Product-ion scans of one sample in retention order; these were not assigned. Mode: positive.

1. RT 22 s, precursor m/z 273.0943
145.0750 2
147.0916 3
154.0663 2
172.0758 3
175.0886 2
189.1013 2
200.0709 26
201.0733 5
214.0863 4
215.0941 100
216.0965 19
273.0937 3

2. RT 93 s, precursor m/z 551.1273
163.0386 100
164.0422 13
195.0871 33
197.1279 15
257.0324 4

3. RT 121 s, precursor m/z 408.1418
127.0359 3
135.0314 3
138.0654 8
144.0366 16
149.0826 8
151.0987 3
153.0437 6
166.0446 23
175.0506 17
194.0795 14
195.0558 6
195.0870 31
196.0492 10
196.0904 5
201.0709 5
204.0622 23
210.0768 8
213.0705 3
214.0548 5
217.0697 58
218.0726 3
223.0668 10
232.0723 100
233.0319 4
234.0666 3
235.0786 9
237.0282 3
241.0764 95
251.0416 5
255.0408 4
269.0553 16
273.0513 7
287.0667 13
288.0689 3
320.1053 29
406.1859 3

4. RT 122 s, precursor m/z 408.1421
122.0409 2
127.0342 2
135.0323 3
138.0665 7
144.0366 12
149.0822 7
153.0414 9
166.0444 26
175.0491 16
187.0453 4
194.0784 10
195.0560 6
195.0868 30
196.0494 6
196.0914 5
201.0710 4
204.0623 26
205.0610 2
210.0758 6
214.0573 3
215.0689 2
217.0695 38
218.0707 2
223.0657 9
232.0716 100
233.0377 2
233.0729 3
235.0795 9
241.0763 81
242.0807 2
251.0430 4
255.0431 4
269.0555 13
273.0485 7
287.0654 14
320.1061 27

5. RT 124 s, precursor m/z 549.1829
138.0659 6
163.0387 25
164.0418 3
195.0874 100
196.0900 10

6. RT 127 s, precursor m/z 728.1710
163.0385 29
164.0431 2
195.0869 9
215.0511 3
355.1024 3
359.0728 3
374.0750 3
377.0843 100
378.0875 11
533.0981 3

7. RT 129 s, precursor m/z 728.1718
163.0384 28
164.0412 4
195.0875 9
197.0404 2
215.0193 3
215.0511 3
355.1007 2
359.0438 2
359.0725 2
371.0670 3
377.0843 100
378.0869 11
533.0945 6
551.1086 4

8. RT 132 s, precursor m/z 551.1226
135.0437 3
138.0662 6
145.0242 2
163.0388 65
164.0424 5
195.0877 100
196.0892 13
357.0062 6
429.0742 4

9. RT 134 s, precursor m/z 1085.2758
163.0389 14
377.0849 100
378.0888 18
731.1710 4
732.1733 2
748.1432 2

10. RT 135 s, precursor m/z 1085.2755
163.0391 11
164.0411 2
377.0850 100
378.0883 17
379.0891 2
747.1470 4

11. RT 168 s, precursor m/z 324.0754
93.0351 23
111.0437 14
115.0042 7
125.0591 41
152.0451 10
153.0539 79
154.0573 10
163.0374 8
175.0384 12
175.9781 21
181.0345 6
190.0385 13
192.9805 11
193.0532 6
193.9877 48
199.0457 12
209.0107 11
210.9909 5
211.9993 68
213.0044 14
227.0215 28
229.0055 6
230.0087 100
231.0116 8
245.0328 28

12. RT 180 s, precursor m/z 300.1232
107.0695 4
124.0736 4
134.0576 5
151.0846 4
174.0913 4
187.0621 8
200.1090 4
201.1124 4
228.0986 9
256.0986 6
257.1374 4
270.0741 9
272.1310 4
282.1100 6
284.0926 18
285.0976 19
298.1336 7
300.1247 100

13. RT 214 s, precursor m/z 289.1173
107.0550 5
135.0945 6
151.0821 5
161.0600 11
162.0872 7
187.0693 5
188.0692 5
189.0957 6
189.1107 6
213.0970 11
214.0783 6
215.0772 7
216.1013 6
229.0961 100
230.1027 46
231.1090 8
242.1161 6
243.1084 7
245.1277 8
270.1085 5
272.1270 5
287.1452 6
287.1738 5
289.1175 30

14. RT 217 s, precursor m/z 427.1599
110.0707 3
117.0320 8
120.0794 2
126.0547 2
145.0280 56
146.0317 4
149.0581 8
163.0362 3
164.0850 3
174.0892 2
177.0539 100
178.0579 9
189.0579 4
191.0753 3
229.1097 2
233.0440 2
235.0987 10
236.0950 3
248.1295 2
258.1050 4
267.1493 6
309.0877 2
341.1507 2
410.1571 2
424.1821 7
425.1826 8

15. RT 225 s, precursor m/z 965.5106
127.0376 3
145.0491 7
163.0592 5
211.1466 2
229.1212 4
239.1784 8
257.1548 5
267.1734 3
285.1845 100
286.1894 23
287.1913 2
303.1945 45
304.1982 8
429.2234 2

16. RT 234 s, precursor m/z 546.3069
86.0980 6
137.0244 5
137.0586 9
145.0279 5
147.0445 5
163.0406 12
166.0918 5
177.0541 7
190.0885 6
195.0867 20
197.1267 5
205.0907 6
222.1154 5
253.1077 5
255.0684 5
269.0823 5
281.0433 19
313.0731 9
330.1375 5
351.0966 6
354.1292 5
366.2451 28
367.1211 5
367.2445 7
371.1051 5
384.2534 20
385.2529 9
529.2037 5
543.1790 8
543.2751 7
544.2143 13
544.3187 5
546.3068 100

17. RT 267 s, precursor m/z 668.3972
86.0969 39
87.0985 3
136.0740 5
163.0365 6
185.1276 3
199.1788 7
213.0849 2
227.1750 8
241.0825 5
242.0846 2
284.1231 9
312.1195 38
313.1213 9
329.1717 3
380.1799 2
381.1923 2
397.2083 75
398.2115 15
425.2031 100
426.2056 21
427.2092 2
493.2615 2
510.2921 10
511.3014 2
538.2863 43
539.2946 14
622.0269 2
651.3721 6
665.3069 3
665.3433 3
666.3295 3

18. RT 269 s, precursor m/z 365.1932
135.0417 3
145.0294 3
146.0591 2
163.0370 15
221.1254 2
289.1439 8
290.1418 2
306.1214 1
335.1563 1
363.1822 1
365.1934 100

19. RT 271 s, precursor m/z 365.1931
99.0430 2
120.0778 1
162.0930 1
163.0379 2
231.1001 2
240.1115 2
289.1418 16
290.1413 3
363.1747 1
365.1931 100

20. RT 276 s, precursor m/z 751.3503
85.0465 1
120.0816 2
137.0604 1
163.0385 2
194.1149 1
195.0869 1
226.1215 1
229.1053 1
247.1150 2
281.1107 1
333.1447 1
387.1358 1
429.2187 1
431.1522 1
449.1684 1
589.3122 1
748.2534 2
748.3112 2
749.2807 1
749.3711 3
751.3519 100

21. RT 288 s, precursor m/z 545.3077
86.0987 4
151.1226 28
152.1265 3
166.1206 4
183.1495 3
207.1125 100
208.1139 14
211.1426 4
219.1150 3
226.1180 46
227.1205 6
231.1250 3
292.2017 6
298.1636 4
320.2008 4
339.2003 13
340.2053 4
351.1202 4
543.1793 5
543.2287 4
543.2568 6
545.3017 3

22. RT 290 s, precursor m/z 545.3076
86.0965 4
151.1231 26
163.0387 9
183.1461 5
188.0714 4
192.1048 4
207.1124 100
208.1165 17
211.1431 4
226.1181 54
227.1230 9
292.1982 7
293.2133 4
302.0905 4
309.1154 4
320.1967 7
339.2024 23
340.2080 6
364.1359 4
374.1988 4
487.2271 10
542.2106 4
542.2910 5
543.2070 5
543.2485 4

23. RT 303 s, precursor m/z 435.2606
116.0693 7
151.1218 36
152.1243 6
179.1180 15
207.1130 100
208.1154 13
222.1112 7
229.1539 7
292.2022 7
335.1931 10
336.1964 3
435.2616 3

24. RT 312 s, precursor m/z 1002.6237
390.2394 4
489.3083 6
572.3345 5
590.3534 4
671.4193 5
689.4213 4
760.4573 7
761.4836 4
873.5569 4
999.4557 3
1002.6232 100

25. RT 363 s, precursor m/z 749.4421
523.2794 3
590.3477 2
592.3481 2
636.3605 14
637.3636 7
705.4142 2
749.4420 100

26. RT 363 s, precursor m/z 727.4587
86.0965 6
157.1345 5
185.1275 11
245.1870 6
285.1810 4
295.1631 15
313.1760 40
314.1796 9
366.2428 8
384.2527 14
385.2486 5
394.2341 71
395.2353 16
412.2442 100
413.2456 18
414.2573 5
483.2831 81
484.2858 23
596.3665 5
725.2942 4

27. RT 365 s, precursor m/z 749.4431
523.2680 6
590.3410 5
636.3605 17
637.3629 4
747.4387 4
749.4413 100

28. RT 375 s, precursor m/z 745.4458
545.3625 5
745.4451 100

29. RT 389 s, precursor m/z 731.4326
505.2570 5
572.3364 4
618.3492 15
619.3583 8
731.4323 100

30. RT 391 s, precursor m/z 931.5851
86.0970 3
325.2137 7
326.2177 3
377.1823 6
378.1799 4
438.2979 8
439.2996 4
490.2685 3
818.5031 4
931.5828 100

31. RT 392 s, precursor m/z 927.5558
86.0980 27
325.2115 93
377.1830 100
378.1894 24
438.2965 72
477.3116 22
551.3784 31
665.4128 19
927.5441 20

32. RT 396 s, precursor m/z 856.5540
86.0966 22
198.1477 11
227.1781 5
311.2315 100
312.2375 13
320.1611 37
321.1649 5
424.3170 65
425.3216 25
426.3243 5
433.2398 7
537.3998 18
538.4076 6

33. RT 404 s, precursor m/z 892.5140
745.4476 10
746.4412 3
892.5142 100

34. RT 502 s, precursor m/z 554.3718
554.3747 100
554.8718 69

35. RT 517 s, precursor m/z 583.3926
212.3640 4
583.3915 100

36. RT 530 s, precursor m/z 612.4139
612.4130 100
612.8572 4

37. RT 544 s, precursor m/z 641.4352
641.4354 100

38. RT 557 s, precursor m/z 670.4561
670.3751 3
670.4589 100

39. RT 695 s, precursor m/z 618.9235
195.9718 21
331.9559 16
351.9627 11
393.9656 12
413.9654 9
415.9827 11
455.9855 10
475.9996 24
477.9906 24
540.0071 100
558.0262 14
615.5848 13

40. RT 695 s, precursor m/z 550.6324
195.9752 4
298.3477 6
550.6315 100

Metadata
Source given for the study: food metagenome
Mass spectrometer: maXis
Preparation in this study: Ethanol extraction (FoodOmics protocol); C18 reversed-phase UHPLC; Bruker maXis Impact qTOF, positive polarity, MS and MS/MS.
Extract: ethanol
Method: C18 reversed-phase UHPLC, maXis Impact, positive mode
Material: coffee
Title: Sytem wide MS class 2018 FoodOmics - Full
